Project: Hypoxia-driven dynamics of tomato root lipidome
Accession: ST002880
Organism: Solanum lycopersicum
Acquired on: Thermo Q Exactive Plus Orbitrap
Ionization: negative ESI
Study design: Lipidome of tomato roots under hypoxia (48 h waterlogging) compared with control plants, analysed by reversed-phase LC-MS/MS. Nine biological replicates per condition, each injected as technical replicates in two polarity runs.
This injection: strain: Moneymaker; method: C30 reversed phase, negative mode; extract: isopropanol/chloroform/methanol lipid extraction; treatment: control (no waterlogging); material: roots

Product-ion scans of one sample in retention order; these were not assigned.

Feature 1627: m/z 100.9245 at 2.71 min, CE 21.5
70.0528;11  100.9247;100

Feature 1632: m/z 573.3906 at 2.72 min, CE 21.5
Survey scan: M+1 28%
57.0397;2  57.0423;5  158.9748;4  163.0322;11  242.0798;3  288.2928;89  472.6585;2  513.2917;4  513.3693;100  529.2241;2

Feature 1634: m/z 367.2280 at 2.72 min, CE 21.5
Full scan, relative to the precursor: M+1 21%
56.8952;1  163.0326;40  367.2284;100

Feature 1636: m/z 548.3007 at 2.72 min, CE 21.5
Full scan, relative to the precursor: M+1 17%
60.9234;3  65.9583;3  163.0326;34  163.1242;3  164.0359;11  165.9778;5  228.0486;6  279.2330;100  286.0682;4  502.2619;4  548.2983;62

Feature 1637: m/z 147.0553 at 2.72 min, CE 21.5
66.9777;11  70.0533;96  90.9219;30  90.9321;80  91.9298;47  93.9455;29  100.9243;23  102.9307;48  109.9402;13  115.9196;13  117.9174;100  117.9234;13  119.9248;19  147.0547;74

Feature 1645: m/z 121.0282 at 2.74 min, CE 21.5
71.0028;7  94.0284;4  121.0282;100

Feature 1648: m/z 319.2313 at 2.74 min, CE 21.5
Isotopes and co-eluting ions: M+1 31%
79.9564;1  101.9704;1  112.9838;1  163.0329;1  165.0278;1  319.2311;100

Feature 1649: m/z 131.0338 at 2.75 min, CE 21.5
85.0644;14  87.0437;30  98.9378;5  99.9243;30  113.9249;100  131.0338;13

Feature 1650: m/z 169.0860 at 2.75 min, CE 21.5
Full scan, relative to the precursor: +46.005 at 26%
71.0488;7  72.8772;4  97.0645;7  125.0596;6  125.0959;100  147.8600;4  169.0862;41

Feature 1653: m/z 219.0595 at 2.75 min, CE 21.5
85.0280;5  99.0072;9  111.0073;5  129.0183;21  158.8933;4  159.8931;3  162.0249;13  163.0324;18  175.8609;3  177.0478;4  186.8871;9  187.8875;5  201.8496;4  219.0593;100

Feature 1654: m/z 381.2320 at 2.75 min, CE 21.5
56.9355;1  112.9844;1  132.1727;1  162.0248;2  163.0325;10  217.0431;2  230.7688;1  302.1569;1  327.3279;1  339.0747;14  381.2325;100

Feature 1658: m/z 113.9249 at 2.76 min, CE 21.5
68.9942;22  69.9976;23  97.9299;12  113.9249;100

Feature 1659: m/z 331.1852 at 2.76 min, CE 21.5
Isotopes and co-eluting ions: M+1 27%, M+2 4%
71.0680;1  147.0555;7  162.0244;5  163.0325;47  240.8255;1  269.2027;2  297.1960;1  303.1902;26  331.1851;100

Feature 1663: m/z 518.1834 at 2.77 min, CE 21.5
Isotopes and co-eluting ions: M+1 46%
150.0007;11  163.0327;18  164.0355;5  165.9781;100  279.2316;3  293.2486;7  351.1965;34

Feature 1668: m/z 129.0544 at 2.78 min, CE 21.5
57.0331;21  67.9417;20  84.9837;38  85.0278;67  99.9242;100  129.0541;70

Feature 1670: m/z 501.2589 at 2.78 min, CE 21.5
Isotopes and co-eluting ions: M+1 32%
131.0603;4  147.0553;14  163.0326;100  337.0590;4  501.2643;4

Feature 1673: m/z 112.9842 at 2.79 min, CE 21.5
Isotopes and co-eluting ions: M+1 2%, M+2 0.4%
68.9943;100  112.9843;9

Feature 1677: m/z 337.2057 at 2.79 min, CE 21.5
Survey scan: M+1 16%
69.7920;100  246.8244;25

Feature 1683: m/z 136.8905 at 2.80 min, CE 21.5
93.0331;58  136.8905;100

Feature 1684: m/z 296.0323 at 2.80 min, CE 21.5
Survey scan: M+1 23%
57.9947;1  66.9886;1  101.9950;1  171.1016;3  195.1388;2  277.2166;6  278.2195;3  296.0322;100

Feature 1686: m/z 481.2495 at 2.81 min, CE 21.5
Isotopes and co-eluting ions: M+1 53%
112.9842;3  146.0475;2  163.0326;10  224.0686;7  225.0725;2  242.0800;2  255.2329;36  256.2363;74  481.2499;100

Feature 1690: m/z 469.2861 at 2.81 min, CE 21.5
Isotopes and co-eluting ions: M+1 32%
131.0602;100  163.0326;3  337.2176;36  469.2866;11

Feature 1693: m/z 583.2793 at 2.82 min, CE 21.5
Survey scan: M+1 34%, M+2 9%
68.9944;14  89.9430;3  93.0580;3  102.9711;3  112.9843;100  117.8534;3  131.0602;96  163.0327;8  165.9794;4  336.2757;3  337.2179;43  424.0499;3  469.2859;55

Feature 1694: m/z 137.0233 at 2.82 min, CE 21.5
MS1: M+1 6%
93.0332;100  104.1025;3  108.0204;5  137.0232;99

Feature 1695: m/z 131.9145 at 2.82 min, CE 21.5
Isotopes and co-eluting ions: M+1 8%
99.9244;6  100.9322;6  115.9194;100

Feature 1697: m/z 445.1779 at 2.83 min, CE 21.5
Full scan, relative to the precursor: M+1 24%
68.9942;8  112.9842;100  163.0327;5

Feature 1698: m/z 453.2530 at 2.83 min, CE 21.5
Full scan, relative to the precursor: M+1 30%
163.0325;3  164.1025;1  165.9779;1  196.0372;4  197.0123;2  197.0401;1  214.0479;1  255.2327;22  256.2365;49  309.1496;1  453.2467;100

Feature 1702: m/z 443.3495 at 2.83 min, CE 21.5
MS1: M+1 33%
102.0546;100  109.9334;13  112.9852;16  163.0324;35  305.2139;19  353.1619;15

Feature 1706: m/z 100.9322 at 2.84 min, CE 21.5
70.9659;1  100.9322;100

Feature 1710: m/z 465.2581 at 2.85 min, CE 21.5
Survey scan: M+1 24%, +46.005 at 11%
163.0325;100  165.9778;2

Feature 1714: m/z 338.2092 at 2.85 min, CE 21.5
163.0324;100

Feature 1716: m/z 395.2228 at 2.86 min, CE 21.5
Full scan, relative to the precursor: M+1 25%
58.9277;2  156.0230;2  157.8912;2  163.0324;10  165.9780;8  309.6974;2  321.1955;2  353.2129;5  395.2224;100

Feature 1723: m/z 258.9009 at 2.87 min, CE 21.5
99.9243;5  200.8583;100

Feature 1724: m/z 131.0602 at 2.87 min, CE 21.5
56.9094;1  59.0123;1  85.0645;5  87.0439;10  98.9378;3  99.9243;12  113.9249;41  131.0603;100

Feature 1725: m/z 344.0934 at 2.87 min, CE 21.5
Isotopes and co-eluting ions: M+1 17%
99.9244;59  100.0388;6  100.9320;17  115.9193;42  116.9270;7  144.9223;45  147.9203;3  149.9353;10  163.0322;6  164.0355;6  193.9258;9  209.8662;4  299.0956;100  316.1926;5

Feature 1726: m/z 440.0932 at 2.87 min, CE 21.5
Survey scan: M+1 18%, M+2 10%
150.0007;5  163.0326;59  165.9781;100  273.1063;4  296.0325;24  305.0781;4  440.0932;3

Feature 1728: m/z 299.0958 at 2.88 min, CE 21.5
75.0074;1  99.9247;2  100.9324;2  115.9193;3  116.9271;16  245.8113;1  255.1054;4  287.0953;2  299.0956;100

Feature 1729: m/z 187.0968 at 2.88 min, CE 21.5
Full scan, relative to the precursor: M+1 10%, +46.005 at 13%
99.9243;3  100.9324;2  113.9248;4  115.9195;2  116.9273;2  125.0959;44  126.0993;2  142.8970;5  143.0705;2  143.8977;5  158.8922;5  159.8925;7  169.0869;2  187.0969;100

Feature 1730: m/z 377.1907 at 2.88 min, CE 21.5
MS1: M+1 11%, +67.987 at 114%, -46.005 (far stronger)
62.0584;8  66.0437;8  70.8939;13  70.8981;30  86.9049;9  98.9150;7  102.9958;8  112.9837;11  136.9899;13  155.1247;8  163.0328;19  249.2635;8  331.1857;100  341.9759;9

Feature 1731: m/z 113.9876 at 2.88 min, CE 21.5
68.9943;100  69.9976;75  70.0287;3  97.9299;60  113.9878;17

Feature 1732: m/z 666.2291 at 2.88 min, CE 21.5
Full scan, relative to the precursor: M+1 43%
74.0086;2  163.0319;4  165.9781;100  328.0045;91

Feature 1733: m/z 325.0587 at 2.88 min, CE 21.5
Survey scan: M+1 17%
68.9527;24  68.9569;7  122.1465;1  149.9832;1  161.0165;1  162.0248;28  163.0324;16  307.2234;2  325.0588;100

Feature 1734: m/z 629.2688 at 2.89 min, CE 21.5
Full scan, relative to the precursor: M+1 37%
68.9944;5  93.8923;4  100.9321;10  112.9842;14  115.9194;30  131.0610;6  158.9744;68  163.0324;100  164.0367;6  165.0277;6  165.9778;37  434.1099;4  465.2231;12  564.6465;4

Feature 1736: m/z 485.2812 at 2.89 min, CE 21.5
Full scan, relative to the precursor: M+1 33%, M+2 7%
147.0553;100  288.2928;7  337.2175;83  485.2805;12

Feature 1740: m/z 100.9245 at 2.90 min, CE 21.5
69.0085;16  69.0127;14  83.9294;2  100.9247;100

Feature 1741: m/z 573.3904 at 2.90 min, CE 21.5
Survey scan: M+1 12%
57.0423;5  158.9743;2  163.0325;20  165.9785;2  288.2927;63  513.3690;100

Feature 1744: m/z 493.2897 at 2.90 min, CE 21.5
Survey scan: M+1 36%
163.0325;100  165.9782;8  326.9973;3  330.9501;4  493.2899;12

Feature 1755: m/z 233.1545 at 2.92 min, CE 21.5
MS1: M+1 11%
68.9498;16  83.0488;1  100.9245;1  129.0179;1  159.0655;1  163.0320;3  169.0849;1  188.9413;1  205.0438;1  233.1544;100

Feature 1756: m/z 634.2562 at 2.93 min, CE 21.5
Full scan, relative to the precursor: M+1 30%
150.0010;9  163.0325;11  164.0355;3  165.9781;100

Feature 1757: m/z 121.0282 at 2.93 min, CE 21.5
54.9992;1  75.0961;1  94.0283;6  121.0282;100

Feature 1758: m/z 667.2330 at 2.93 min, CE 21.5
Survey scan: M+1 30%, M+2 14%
112.9840;6  115.9194;3  158.9743;7  163.0325;11  165.9781;100  166.9815;21  328.0046;65  329.0071;51  336.8301;2

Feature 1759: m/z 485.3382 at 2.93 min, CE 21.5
147.0553;100  288.2927;7  337.2176;83

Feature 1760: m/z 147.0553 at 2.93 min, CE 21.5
90.9223;23  90.9320;66  91.9299;56  93.9455;40  99.9242;14  100.9248;21  100.9321;10  102.9308;40  115.9195;34  117.9175;100  119.9255;14  147.0553;63

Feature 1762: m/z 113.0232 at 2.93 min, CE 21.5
68.9942;100

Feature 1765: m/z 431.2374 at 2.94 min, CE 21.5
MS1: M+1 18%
112.9842;5  163.0326;100  246.9637;9  359.2535;16  387.2476;16  403.2419;3  431.2332;38

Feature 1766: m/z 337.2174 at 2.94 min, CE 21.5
337.1328;1  337.2172;100

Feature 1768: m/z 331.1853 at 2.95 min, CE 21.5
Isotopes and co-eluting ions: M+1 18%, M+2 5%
147.0553;7  159.0556;1  162.0244;6  163.0325;47  269.2037;2  303.1901;29  331.1852;100

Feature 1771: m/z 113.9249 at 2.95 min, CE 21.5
68.9943;17  69.9976;17  71.0695;2  97.9299;11  99.0636;1  113.9249;100

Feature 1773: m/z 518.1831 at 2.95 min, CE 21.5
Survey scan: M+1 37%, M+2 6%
150.0009;13  163.0324;7  164.0357;3  165.9781;100  179.0276;2  293.2483;3  351.1968;30

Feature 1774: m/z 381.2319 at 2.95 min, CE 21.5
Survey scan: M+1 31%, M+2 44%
62.9261;1  109.0778;1  162.0246;1  163.0325;17  217.0442;1  223.0580;1  293.0877;1  339.0744;19  340.0785;1  353.2072;1  363.0757;1  381.2325;100

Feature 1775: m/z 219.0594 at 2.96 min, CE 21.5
70.9053;12  99.0071;9  111.0075;5  129.0180;15  145.0498;5  157.8842;4  158.8927;6  159.8926;5  162.0242;11  163.0322;14  177.0479;6  186.8869;10  187.8883;9  219.0593;100

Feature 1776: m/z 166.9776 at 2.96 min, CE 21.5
57.9747;1  123.0805;1  135.0092;1  166.9813;100

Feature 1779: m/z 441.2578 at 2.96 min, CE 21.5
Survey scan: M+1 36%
150.0005;2  162.0246;50  163.0325;87  164.0361;18  165.9780;62  166.9814;28  167.9738;5  274.1094;3  296.0317;6  297.0357;10  306.0802;2  381.2081;4  441.2581;100

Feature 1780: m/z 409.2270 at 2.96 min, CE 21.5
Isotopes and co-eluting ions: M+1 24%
96.0330;1  102.0487;1  131.0602;1  152.9851;12  152.9958;3  163.0324;5  197.9864;1  229.0068;1  255.2327;18  310.0482;2  311.0511;5  312.3506;1  409.2271;100

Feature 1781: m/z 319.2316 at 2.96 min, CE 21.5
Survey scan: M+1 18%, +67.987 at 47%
112.9845;3  163.0327;2  165.0281;2  295.9033;2  319.2310;100

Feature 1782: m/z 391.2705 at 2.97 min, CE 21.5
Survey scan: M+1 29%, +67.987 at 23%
106.0608;16  114.9533;15  134.0061;14  163.0324;27  179.8066;16  190.9822;14  202.9295;16  253.2203;16  255.2326;68  345.2825;100  385.9333;17

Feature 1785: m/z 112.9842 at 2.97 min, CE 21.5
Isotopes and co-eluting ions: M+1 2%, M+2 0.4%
68.9942;100  69.1186;5  112.9843;10

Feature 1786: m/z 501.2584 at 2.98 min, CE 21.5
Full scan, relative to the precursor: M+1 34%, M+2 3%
163.0325;100

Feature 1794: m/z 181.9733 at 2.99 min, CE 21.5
68.9943;5  112.9844;34  115.9195;5  134.0058;19  136.9823;4  137.9843;3  138.8683;8  139.1113;17  144.9300;4  150.0008;57  181.9733;100

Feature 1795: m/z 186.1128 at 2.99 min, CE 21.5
99.9240;3  115.9192;2  125.0959;63  127.8876;2  142.0947;3  142.8971;3  158.8920;7  169.0847;3  186.1127;100

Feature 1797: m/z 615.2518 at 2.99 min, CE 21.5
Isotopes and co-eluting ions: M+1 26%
68.9941;10  69.0921;58  112.9843;60  115.9190;3  158.9742;6  163.0325;100  164.0356;8  165.0282;9  165.9780;6  221.0664;3  337.0570;3  396.2419;3  525.0975;3  615.2562;5

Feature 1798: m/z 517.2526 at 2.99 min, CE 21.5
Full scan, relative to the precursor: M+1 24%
112.9839;4  163.0325;100  164.0350;2  165.9779;15  178.0430;2  179.0276;28  351.1984;5  473.3076;6  502.2313;6  517.2463;17

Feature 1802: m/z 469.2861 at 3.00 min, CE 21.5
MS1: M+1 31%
131.0602;100  163.0325;8  337.2175;32

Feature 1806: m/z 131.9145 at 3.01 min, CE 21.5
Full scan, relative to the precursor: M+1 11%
99.9244;6  100.9322;6  115.9194;100

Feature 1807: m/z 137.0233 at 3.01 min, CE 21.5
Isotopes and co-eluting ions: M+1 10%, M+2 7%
62.0033;4  93.0331;100  108.0205;5  111.8904;3  137.0233;88

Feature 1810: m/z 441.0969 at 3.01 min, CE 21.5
57.9742;4  162.0246;72  163.0326;100  164.0361;21  165.9781;83  166.9813;32  274.1090;2  296.0324;12  297.0351;20  381.2067;5  441.0948;4

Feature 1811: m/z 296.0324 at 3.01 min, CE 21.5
59.0123;2  77.9310;1  86.0548;1  159.1753;1  171.1009;1  195.1381;2  241.2928;1  277.2182;5  278.2209;1  296.0324;100

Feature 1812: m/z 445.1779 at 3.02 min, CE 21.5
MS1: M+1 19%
68.9942;8  112.9843;100  115.9193;3  123.1045;2  163.0329;14

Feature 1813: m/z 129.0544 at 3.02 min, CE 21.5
53.9282;12  84.1175;17  84.9372;25  84.9837;13  85.0280;38  99.1354;14  99.9244;100  101.0228;28  114.8663;14  129.0546;29

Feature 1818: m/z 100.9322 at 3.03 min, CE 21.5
70.9679;2  100.9322;100

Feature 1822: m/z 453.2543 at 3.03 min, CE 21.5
163.0321;2  196.0373;10  197.0404;3  255.2328;36  256.2363;100

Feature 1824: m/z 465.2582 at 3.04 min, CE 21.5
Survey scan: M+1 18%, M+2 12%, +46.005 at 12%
163.0325;100

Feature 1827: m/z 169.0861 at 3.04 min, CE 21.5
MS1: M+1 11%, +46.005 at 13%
54.0810;4  58.9850;4  69.0327;4  97.0645;7  125.0597;9  125.0959;100  169.0862;39

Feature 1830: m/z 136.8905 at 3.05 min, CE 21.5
53.9720;2  93.0332;54  136.8905;100

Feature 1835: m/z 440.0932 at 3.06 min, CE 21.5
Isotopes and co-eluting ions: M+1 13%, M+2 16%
150.0004;4  163.0325;66  165.9780;100  273.1070;3  296.0323;25  305.0781;3  440.0916;4

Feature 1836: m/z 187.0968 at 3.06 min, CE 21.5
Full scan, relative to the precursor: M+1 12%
69.9957;12  99.9245;3  100.9311;1  113.9250;4  115.9192;2  116.9271;2  125.0959;44  126.0993;3  142.8968;4  143.8979;4  158.8919;6  159.8931;7  169.0859;3  187.0969;100

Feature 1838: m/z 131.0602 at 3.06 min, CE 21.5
77.9734;1  85.0644;5  87.0436;9  98.9379;4  99.8511;2  99.9245;12  113.0228;1  113.9250;34  131.0603;100

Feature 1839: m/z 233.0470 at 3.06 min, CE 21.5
83.0487;2  99.0073;1  129.0182;2  163.0330;3  169.0850;2  176.9410;1  188.9410;3  205.0432;2  233.0468;100

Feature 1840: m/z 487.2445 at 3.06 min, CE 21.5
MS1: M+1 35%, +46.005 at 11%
147.0552;2  148.0593;1  163.0334;2  165.9783;1  221.0390;1  288.2911;1  289.2979;1  290.2988;2  311.1208;1  323.1227;1  338.2212;1  339.2238;2  487.2423;100

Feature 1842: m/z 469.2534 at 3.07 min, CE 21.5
100.9345;2  112.9842;9  131.0602;42  162.0253;4  163.0326;82  165.9782;2  186.9144;2  337.2181;21  451.2458;3  469.2484;100

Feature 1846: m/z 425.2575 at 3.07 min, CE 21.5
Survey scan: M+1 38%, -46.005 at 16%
63.9914;1  121.0818;1  163.0325;4  179.0270;1  261.9501;1  339.9292;1  425.2602;100
